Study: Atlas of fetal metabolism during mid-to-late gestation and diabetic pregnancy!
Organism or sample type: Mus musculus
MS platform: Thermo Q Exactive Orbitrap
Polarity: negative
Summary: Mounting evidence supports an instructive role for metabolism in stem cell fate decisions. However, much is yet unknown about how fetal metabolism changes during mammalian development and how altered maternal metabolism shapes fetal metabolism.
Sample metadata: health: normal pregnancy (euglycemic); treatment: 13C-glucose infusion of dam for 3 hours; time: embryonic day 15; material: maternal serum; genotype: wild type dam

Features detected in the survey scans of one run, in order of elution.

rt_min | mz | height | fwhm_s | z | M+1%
10.27 | 611.142 | 1.9e5 | 17 | - | -
10.27 | 175.023 | 1.5e5 | 24 | - | -
10.27 | 186.963 | 8.2e4 | 14 | - | -
10.27 | 257.990 | 6.1e4 | 20 | - | -
10.27 | 184.966 | 5.6e4 | 17 | - | -
10.27 | 314.895 | 5.4e4 | 14 | - | -
10.27 | 182.946 | 4.2e4 | 77 | - | -
10.27 | 182.930 | 3.8e4 | 27 | - | -
10.27 | 261.001 | 3.4e4 | 17 | - | -
10.27 | 210.971 | 3.4e4 | 14 | - | -
10.27 | 365.017 | 3.2e4 | 14 | - | -
10.27 | 96.979 | 2.1e4 | 23 | - | -
10.27 | 433.010 | 1.8e4 | 17 | - | -
10.33 | 194.934 | 4.0e5 | 20 | - | -
10.33 | 216.917 | 2.1e5 | 13 | - | -
10.33 | 365.118 | 9.8e4 | 13 | - | -
10.33 | 411.029 | 7.6e4 | 20 | - | -
10.33 | 158.933 | 7.1e4 | 27 | - | -
10.33 | 270.924 | 6.8e4 | 13 | - | -
10.33 | 254.991 | 5.5e4 | 27 | - | -
10.33 | 272.913 | 4.9e4 | 13 | - | -
10.33 | 166.974 | 4.6e4 | 20 | - | -
10.33 | 306.996 | 4.3e4 | 20 | - | -
10.33 | 358.953 | 3.7e4 | 20 | - | -
10.33 | 218.943 | 3.6e4 | 10 | - | -
10.33 | 182.981 | 3.4e4 | 20 | - | -
10.33 | 182.976 | 2.9e4 | 41 | - | -
10.33 | 136.951 | 2.5e4 | 24 | - | -
10.33 | 255.010 | 2.4e4 | 14 | - | -
10.33 | 554.121 | 2.2e4 | 14 | - | -
10.33 | 184.968 | 1.8e4 | 17 | - | -
10.39 | 118.940 | 3.8e5 | 30 | - | -
10.39 | 194.855 | 2.4e5 | 17 | - | -
10.39 | 182.897 | 1.1e5 | 75 | - | -
10.39 | 182.938 | 7.9e4 | 20 | - | -
10.39 | 134.914 | 3.7e4 | 24 | - | -
10.39 | 334.868 | 1.9e4 | 17 | - | -
10.39 | 116.927 | 1.6e4 | 34 | - | -
10.45 | 96.947 | 5.0e5 | 13 | - | -
10.45 | 138.969 | 4.8e5 | 13 | - | -
10.45 | 194.897 | 4.2e5 | 13 | - | -
10.45 | 96.955 | 2.7e5 | 20 | - | -
10.45 | 96.961 | 2.3e5 | 13 | - | -
10.45 | 218.904 | 2.1e5 | 20 | - | -
10.45 | 216.980 | 1.9e5 | 20 | - | -
10.45 | 307.077 | 1.4e5 | 17 | - | -
10.45 | 96.952 | 9.9e4 | 17 | - | -
10.45 | 194.908 | 9.4e4 | 13 | - | -
10.45 | 96.964 | 9.4e4 | 17 | - | -
10.45 | 115.002 | 8.2e4 | 379 | - | -
10.45 | 96.945 | 8.1e4 | 13 | - | -
10.45 | 194.911 | 7.8e4 | 17 | - | -
10.45 | 194.949 | 6.2e4 | 13 | - | -
10.45 | 405.043 | 6.2e4 | 13 | - | -
10.45 | 450.797 | 5.2e4 | 13 | - | -
10.45 | 152.034 | 4.7e4 | 386 | - | -
10.45 | 414.837 | 4.6e4 | 13 | - | -
10.45 | 374.841 | 4.5e4 | 13 | - | -
10.45 | 218.912 | 4.2e4 | 17 | - | -
10.45 | 197.921 | 3.9e4 | 13 | - | -
10.45 | 182.973 | 3.4e4 | 383 | - | -
10.45 | 157.085 | 3.0e4 | 386 | - | -
10.45 | 154.086 | 2.9e4 | 386 | - | -
10.45 | 469.201 | 2.7e4 | 24 | - | -
10.45 | 356.831 | 2.3e4 | 13 | - | -
10.45 | 180.980 | 2.1e4 | 13 | - | -
10.45 | 180.941 | 1.9e4 | 20 | - | -
10.45 | 236.892 | 1.7e4 | 17 | - | -
10.45 | 170.081 | 1.6e4 | 34 | - | -
10.50 | 174.936 | 6.1e5 | 17 | - | -
10.50 | 96.984 | 4.4e5 | 13 | - | -
10.50 | 96.949 | 4.2e5 | 13 | - | -
10.50 | 98.963 | 4.0e5 | 17 | - | -
10.50 | 292.894 | 3.8e5 | 13 | - | -
10.50 | 97.958 | 3.4e5 | 17 | - | -
10.50 | 96.932 | 3.2e5 | 13 | - | -
10.50 | 254.893 | 3.2e5 | 17 | - | -
10.50 | 96.962 | 2.8e5 | 13 | - | -
10.50 | 176.915 | 2.8e5 | 17 | - | -
10.50 | 434.823 | 2.6e5 | 17 | - | -
10.50 | 412.841 | 2.6e5 | 17 | - | -
10.50 | 369.004 | 2.5e5 | 44 | 1 | 13
10.50 | 316.871 | 2.0e5 | 17 | - | -
10.50 | 406.013 | 1.6e5 | 20 | - | -
10.50 | 330.849 | 1.4e5 | 17 | - | -
10.50 | 254.903 | 1.3e5 | 24 | - | -
10.50 | 503.980 | 1.2e5 | 24 | - | -
10.50 | 79.955 | 1.1e5 | 17 | - | -
10.50 | 96.963 | 1.0e5 | 17 | - | -
10.50 | 198.918 | 9.8e4 | 17 | - | -
10.50 | 183.997 | 9.2e4 | 27 | - | -
10.50 | 236.882 | 7.8e4 | 17 | - | -
10.50 | 198.926 | 7.7e4 | 17 | - | -
10.50 | 96.953 | 7.6e4 | 20 | - | -
10.50 | 252.913 | 7.4e4 | 13 | - | -
10.50 | 96.965 | 6.8e4 | 17 | - | -
10.50 | 97.963 | 6.7e4 | 13 | - | -
10.50 | 466.970 | 6.5e4 | 20 | - | -
10.50 | 428.816 | 5.3e4 | 13 | - | -
10.50 | 294.888 | 5.2e4 | 20 | - | -
